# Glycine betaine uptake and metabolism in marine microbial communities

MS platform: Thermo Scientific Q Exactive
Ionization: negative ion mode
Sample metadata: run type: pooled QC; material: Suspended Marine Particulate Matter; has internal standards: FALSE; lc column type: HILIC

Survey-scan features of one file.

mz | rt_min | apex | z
177.0776 | 21.06 | 3.0e5 | -
76.9868 | 21.06 | 1.9e5 | -
151.0505 | 21.06 | 1.9e5 | -
94.0287 | 21.06 | 1.8e5 | -
84.0192 | 21.06 | 1.5e5 | -
115.0139 | 21.06 | 1.5e5 | -
304.9211 | 21.06 | 1.0e5 | -
60.9585 | 21.07 | 1.9e5 | -
188.0572 | 21.07 | 1.9e5 | -
98.0348 | 21.07 | 1.8e5 | -
135.0302 | 21.07 | 1.2e5 | -
80.0106 | 21.09 | 1.5e5 | -
60.9668 | 21.10 | 7.7e5 | -
337.9065 | 21.10 | 2.1e5 | -
185.0826 | 21.10 | 1.3e5 | -
133.9841 | 21.12 | 1.4e5 | -
61.0021 | 21.14 | 6.8e5 | -
190.9744 | 21.14 | 1.6e5 | -
229.0842 | 21.14 | 1.1e5 | -
248.9225 | 21.15 | 1.4e5 | -
236.9148 | 21.15 | 1.2e5 | -
180.9575 | 21.17 | 4.0e5 | -
157.0116 | 21.20 | 1.2e5 | -
253.9027 | 21.20 | 1.2e5 | -
60.8695 | 21.28 | 7.3e5 | -
193.0727 | 21.28 | 1.8e5 | -
179.0567 | 21.28 | 1.4e5 | -
104.0244 | 21.28 | 9.8e4 | -
125.0346 | 21.29 | 5.7e5 | -
138.0664 | 21.29 | 3.4e5 | -
67.0290 | 21.29 | 2.4e5 | -
151.0505 | 21.29 | 1.2e5 | -
61.0166 | 21.31 | 6.3e5 | -
165.0775 | 21.31 | 1.4e5 | -
266.9091 | 21.33 | 1.1e5 | -
265.9105 | 21.34 | 1.6e5 | -
304.9207 | 21.34 | 1.6e5 | -
191.0934 | 21.34 | 1.5e5 | -
118.0400 | 21.36 | 7.8e5 | -
120.0557 | 21.36 | 7.3e5 | -
